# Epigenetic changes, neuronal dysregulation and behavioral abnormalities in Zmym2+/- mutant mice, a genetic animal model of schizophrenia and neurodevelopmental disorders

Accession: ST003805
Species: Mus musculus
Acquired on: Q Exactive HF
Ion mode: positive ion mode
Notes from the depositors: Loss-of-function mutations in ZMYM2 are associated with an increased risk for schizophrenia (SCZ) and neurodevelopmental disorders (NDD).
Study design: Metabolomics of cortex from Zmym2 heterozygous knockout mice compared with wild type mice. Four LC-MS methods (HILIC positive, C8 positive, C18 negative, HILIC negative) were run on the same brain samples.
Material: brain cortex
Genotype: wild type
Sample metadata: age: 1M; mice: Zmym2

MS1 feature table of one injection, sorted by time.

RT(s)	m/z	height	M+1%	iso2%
327	86.284	5.1e5	-	-
327	86.394	4.5e5	-	-
327	86.059	3.3e5	-	-
327	86.395	2.8e5	-	-
328	772.527	4.1e5	54	-
328	83.168	3.6e5	-	-
328	762.543	4.5e5	49	14
329	780.590	2.2e6	47	13
329	779.575	8.5e5	-	-
329	412.415	4.2e5	30	-
330	198.185	1.1e6	-	-
330	196.170	6.4e5	-	-
330	83.169	4.3e5	-	-
330	83.168	6.5e5	-	-
330	83.280	3.1e5	-	-
331	790.538	2.9e6	49	-
331	88.060	6.8e5	-	-
331	88.061	4.2e5	-	-
331	88.171	3.3e5	-	-
331	123.056	2.7e5	-	-
332	85.505	3.0e5	-	-
332	778.538	2.7e5	47	15
332	796.585	1.3e6	48	14
332	85.393	6.2e5	-	-
332	85.394	3.8e5	-	-
333	84.945	4.8e5	-	-
333	158.027	4.4e5	-	-
333	728.559	2.2e6	47	-
333	762.506	2.8e5	48	-
334	730.576	1.1e6	45	-
334	146.980	4.1e5	-	-
334	123.056	3.5e5	-	-
334	755.578	3.5e5	-	-
334	144.982	8.9e5	-	-
334	125.071	3.8e5	-	-
334	84.946	3.6e5	-	-
334	726.544	1.1e6	47	-
334	738.507	3.0e5	46	-
335	204.087	5.4e5	-	-
335	152.057	7.0e5	-	-
335	125.071	5.5e5	-	-
335	146.980	5.2e5	-	-
335	700.527	4.8e5	45	-
336	746.570	2.4e6	42	12
336	742.539	1.0e6	50	-
337	144.982	1.4e6	-	-
337	124.087	8.5e5	-	-
337	204.087	5.3e5	-	-
337	674.511	3.1e5	43	-
337	146.980	7.7e5	-	-
337	244.079	5.4e5	8	-
337	716.522	1.0e6	43	-
337	158.027	5.3e5	-	-
338	100.076	1.7e6	-	-
338	198.185	1.6e6	-	-
338	158.027	5.8e5	-	-
338	125.071	9.9e5	-	-
339	196.170	8.4e5	-	-
339	704.559	6.3e5	48	-
339	186.222	5.3e5	-	-
339	216.086	4.9e5	-	-
339	344.228	1.3e6	17	-
339	114.067	5.6e5	-	-
339	690.507	4.0e5	36	-
340	196.170	8.5e5	-	-
340	198.186	1.6e6	-	-
340	114.067	6.7e5	-	-
340	788.543	3.1e5	54	-
340	141.001	2.9e5	10	-
340	137.059	3.4e5	-	-
341	360.362	8.5e5	29	4
341	123.056	6.9e5	-	-
341	166.098	4.0e5	-	-
341	100.076	2.0e6	-	-
341	216.086	4.8e5	-	-
341	140.107	3.4e5	-	-
342	242.284	1.1e6	18	-
342	146.980	8.1e5	-	-
342	152.057	3.3e5	-	-
342	166.098	4.0e5	-	-
343	198.186	1.8e6	-	-
343	114.067	7.7e5	-	-
343	140.107	3.9e5	-	-
343	358.331	3.7e5	-	-
343	165.114	3.5e5	-	-
344	332.331	2.7e6	25	3
344	198.186	1.8e6	-	-
344	196.170	9.9e5	-	-
344	165.114	4.8e5	-	-
344	216.086	5.0e5	-	-
345	146.980	8.6e5	-	-
345	148.061	3.1e5	-	-
345	198.186	1.9e6	-	-
345	288.285	3.4e5	25	-
346	330.300	1.1e6	20	-
346	146.980	9.6e5	-	-
346	144.982	2.1e6	-	-
346	304.300	1.4e6	-	-
346	270.316	1.4e6	20	2
346	141.001	3.1e5	-	-
347	125.071	1.0e6	-	-
347	146.981	9.5e5	-	-
347	299.162	2.9e5	15	-
347	304.300	2.3e6	23	2
347	166.098	4.8e5	-	-
347	158.027	6.3e5	-	-
348	198.186	1.9e6	-	-
349	166.098	5.3e5	-	-
349	145.097	2.6e5	-	-
349	309.326	1.4e6	21	3
349	158.027	5.3e5	-	-
349	216.086	5.2e5	-	-
349	242.284	1.5e6	18	-
349	196.170	1.0e6	-	-
349	123.056	8.2e5	-	-
349	455.421	3.0e5	33	-
350	166.098	5.6e5	-	-
350	368.425	1.4e6	25	4
350	272.258	1.3e6	-	-
350	196.170	1.1e6	-	-
350	125.071	9.6e5	-	-
351	146.981	1.1e6	-	-
351	148.061	6.0e5	7	-
351	147.077	2.7e5	-	-
352	112.051	3.7e5	-	-
352	286.311	7.7e5	25	6
352	281.295	2.7e6	20	2
352	144.982	2.5e6	-	-
352	288.254	5.8e5	17	-
352	286.274	4.4e5	-	-
352	165.114	1.5e6	-	-
352	300.290	8.3e5	-	-
352	310.310	6.3e5	19	-
352	166.098	5.6e5	-	-
352	258.109	3.2e5	-	-
353	244.264	1.3e6	18	-
353	112.051	4.6e5	-	-
353	202.071	3.3e5	-	-
353	330.336	3.2e5	29	-
353	358.368	3.0e5	29	-
353	302.269	2.7e5	26	-
353	146.980	1.1e6	-	-
354	100.076	2.3e6	-	-
354	340.394	3.4e5	-	-
354	284.295	1.6e6	20	-
354	125.071	9.8e5	-	-
354	114.067	7.2e5	-	-
354	796.585	5.3e5	45	14
354	118.065	3.8e5	-	-
354	326.305	2.5e5	23	-
354	198.186	2.0e6	-	-
354	272.295	5.6e5	22	-
354	246.095	3.9e5	-	-
354	118.087	3.0e5	-	-
354	344.316	2.8e5	22	-
354	224.113	4.1e5	10	-
354	72.072	3.0e5	-	-
355	144.982	2.7e6	-	-
355	146.980	1.3e6	-	-
355	159.113	3.6e5	-	-
355	186.222	2.7e6	-	-
355	124.087	1.8e6	-	-
355	166.073	1.4e6	8	3
355	108.081	2.6e5	-	-
355	258.279	2.5e6	20	2
355	388.254	9.7e5	-	-
355	290.296	6.1e5	-	-
355	72.071	3.6e5	-	-
355	139.050	3.2e5	-	-
355	111.092	2.5e5	-	-
356	166.098	6.2e5	-	-
356	144.982	2.7e6	-	-
356	166.072	1.2e6	-	-
356	196.170	1.2e6	-	-
356	125.071	9.7e5	-	-
356	312.362	3.4e5	24	-
356	242.284	6.5e5	-	-
356	304.284	3.1e5	17	-
357	430.389	1.1e6	28	4
357	114.066	7.7e5	-	-
357	118.086	2.9e5	-	-
357	146.980	1.3e6	-	-
357	200.237	3.3e5	15	-
358	280.263	1.1e6	22	-
358	307.044	4.5e5	10	-
358	159.028	2.8e5	-	-
358	291.070	4.3e5	12	-
358	123.056	7.0e5	-	-
358	141.959	3.6e5	-	-
358	428.373	6.5e5	26	-
359	165.114	2.0e6	-	-
359	231.135	9.9e5	-	-
359	213.114	2.7e5	-	-
359	144.982	2.7e6	-	-
359	100.076	2.3e6	-	-
359	146.980	1.2e6	-	-
359	196.170	1.0e6	-	-
359	114.066	6.6e5	6	-
359	72.566	3.6e5	-	-
360	118.086	3.1e5	-	-
